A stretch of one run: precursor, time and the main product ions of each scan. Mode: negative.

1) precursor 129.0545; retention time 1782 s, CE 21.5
61.9869 75
85.0280 100
101.0229 56
129.0546 52

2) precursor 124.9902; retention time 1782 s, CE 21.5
65.9657 9
82.0685 11
96.9587 100
124.9903 91

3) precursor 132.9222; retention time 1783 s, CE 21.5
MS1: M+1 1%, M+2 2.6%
100.9320 7
115.9194 100
116.9195 6
132.9221 15

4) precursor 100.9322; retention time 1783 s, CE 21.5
57.0331 2
93.0313 1
100.9322 100

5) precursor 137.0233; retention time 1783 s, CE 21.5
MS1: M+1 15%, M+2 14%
93.0332 93
93.0444 17
108.0201 23
137.0234 100

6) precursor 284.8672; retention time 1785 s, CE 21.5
112.9841 7
158.8896 11
252.8770 100
284.8662 5

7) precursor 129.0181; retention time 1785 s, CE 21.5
53.0301 19
85.0280 100
107.8563 21
129.0183 72

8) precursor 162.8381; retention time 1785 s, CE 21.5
80.0995 4
110.0828 3
118.9916 8
119.0491 9
162.8383 100

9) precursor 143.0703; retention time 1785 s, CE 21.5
61.9868 70
100.0755 50
113.9248 100
143.0706 76

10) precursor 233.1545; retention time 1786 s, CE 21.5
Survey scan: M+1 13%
70.9259 6
70.9297 2
83.0487 2
112.9842 9
120.0806 1
137.0034 2
138.9987 25
144.9524 1
159.0652 3
159.8936 2
176.9404 2
188.9417 7
189.9398 1
200.8659 6
200.9391 7
201.8646 3
201.9406 6
233.1552 100

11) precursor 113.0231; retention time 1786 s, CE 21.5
68.9943 100

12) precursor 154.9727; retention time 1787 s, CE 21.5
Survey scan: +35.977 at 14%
58.9900 13
60.9856 28
68.9942 17
111.0437 3
111.0799 3
112.9842 100

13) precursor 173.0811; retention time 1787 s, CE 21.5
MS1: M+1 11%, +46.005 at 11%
59.0122 8
76.9575 4
78.9531 6
99.9244 4
111.0802 55
112.0832 3
112.9842 10
114.0980 2
116.9270 3
127.1113 5
128.8803 3
129.0908 8
129.8780 7
135.9203 2
173.0811 100

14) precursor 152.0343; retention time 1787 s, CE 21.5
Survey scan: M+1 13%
96.9294 3
108.0440 6
117.0398 3
122.0359 5
152.0342 100

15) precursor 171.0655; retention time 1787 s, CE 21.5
68.9942 9
74.9603 28
76.9561 45
109.0644 7
111.0804 9
112.9842 100
127.0752 77
136.8615 9
171.0650 42

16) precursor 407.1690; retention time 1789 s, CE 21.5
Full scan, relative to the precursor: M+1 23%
53.9848 5
60.9753 5
68.9942 7
103.9438 4
106.8898 4
112.9843 100
137.9516 5

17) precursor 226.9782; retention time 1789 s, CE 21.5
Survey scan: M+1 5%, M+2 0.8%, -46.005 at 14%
68.9943 8
112.9843 100

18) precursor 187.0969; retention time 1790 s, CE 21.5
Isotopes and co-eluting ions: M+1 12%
59.0122 2
84.9372 2
99.9245 2
115.9193 2
116.9276 2
125.0595 2
125.0960 42
126.0992 2
129.9355 1
142.8972 8
143.0703 3
143.8978 7
158.8921 11
159.8929 13
169.0859 2
175.9414 2
187.0969 100

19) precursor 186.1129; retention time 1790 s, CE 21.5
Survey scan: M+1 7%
125.0959 57
141.9041 2
142.0942 2
142.8969 8
143.0690 2
158.8921 11
186.1127 100

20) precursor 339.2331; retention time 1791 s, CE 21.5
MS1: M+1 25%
163.1115 3
339.2330 100

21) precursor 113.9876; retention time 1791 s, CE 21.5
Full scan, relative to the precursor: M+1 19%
57.0331 5
59.0487 5
68.9943 100
69.9976 88
97.9299 3
113.9877 19

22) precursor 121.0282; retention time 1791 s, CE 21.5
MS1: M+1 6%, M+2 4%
62.0492 2
70.8849 10
85.9841 2
94.0286 3
121.0283 100

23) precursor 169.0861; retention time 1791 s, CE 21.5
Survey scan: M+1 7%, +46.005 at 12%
69.9134 18
69.9177 10
71.0488 8
97.0641 7
123.0801 4
125.0593 7
125.0959 100
134.8643 7
134.8933 4
169.0861 40

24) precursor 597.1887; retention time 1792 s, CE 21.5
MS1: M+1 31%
70.9107 17
92.9762 3
100.9321 14
112.9844 12
115.9195 49
158.9746 100
309.9018 9
367.2550 4
438.2059 3
444.3060 4
505.4972 5

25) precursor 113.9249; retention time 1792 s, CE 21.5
57.0330 5
59.0487 6
68.9942 100
69.9976 87
97.9297 4
113.9249 26

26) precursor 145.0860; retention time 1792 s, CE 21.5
70.9842 14
83.0488 21
99.0800 15
99.9244 9
100.9322 35
101.0594 20
101.9325 5
115.9194 100
116.9196 14
116.9271 4
145.0859 17

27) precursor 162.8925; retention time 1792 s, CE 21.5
118.9913 10
119.0491 7
124.8929 2
162.8927 100

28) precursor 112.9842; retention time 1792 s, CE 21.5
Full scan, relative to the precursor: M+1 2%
68.9943 100
112.9843 9

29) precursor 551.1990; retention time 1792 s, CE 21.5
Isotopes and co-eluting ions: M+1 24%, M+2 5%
68.9943 10
69.9342 6
112.9842 100

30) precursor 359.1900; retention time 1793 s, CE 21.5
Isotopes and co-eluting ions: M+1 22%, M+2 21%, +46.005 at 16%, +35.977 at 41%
56.9722 16
70.9323 58
99.0299 17
112.0836 15
112.9841 45
193.9203 20
233.1647 100
295.1825 56

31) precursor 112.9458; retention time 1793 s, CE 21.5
68.9942 100

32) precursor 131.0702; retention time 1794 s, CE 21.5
65.0487 16
85.0644 63
87.0434 100
99.9245 22
113.9249 45
124.9554 14
131.0701 82

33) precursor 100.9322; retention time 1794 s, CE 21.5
57.0329 2
100.9322 100

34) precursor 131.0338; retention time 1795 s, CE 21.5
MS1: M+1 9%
59.0123 14
85.0645 44
87.0437 100
99.9243 23
113.9248 49
131.0338 48

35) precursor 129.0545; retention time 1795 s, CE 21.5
61.9869 27
85.0280 100
101.0228 31
129.0544 41

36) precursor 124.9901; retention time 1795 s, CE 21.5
96.9587 100
124.9901 91

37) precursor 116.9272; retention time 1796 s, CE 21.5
73.0281 3
99.9244 10
100.9244 1
116.9272 100

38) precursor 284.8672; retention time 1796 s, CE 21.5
112.9845 5
158.8892 10
252.8769 100
284.8665 4

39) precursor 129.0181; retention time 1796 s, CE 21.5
61.9869 35
85.0278 100
92.1122 20
101.0229 44
129.0179 62

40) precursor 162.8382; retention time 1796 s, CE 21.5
61.9868 2
70.0661 23
91.0208 3
118.9916 10
119.0129 4
119.0494 10
162.8382 100

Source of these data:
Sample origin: Solanum lycopersicum
Instrument: Thermo Q Exactive Plus Orbitrap
Material: roots
Strain: Moneymaker
Method: C30 reversed phase, negative mode
Extract: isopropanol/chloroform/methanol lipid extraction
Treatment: hypoxia (48 h waterlogging)
Sample: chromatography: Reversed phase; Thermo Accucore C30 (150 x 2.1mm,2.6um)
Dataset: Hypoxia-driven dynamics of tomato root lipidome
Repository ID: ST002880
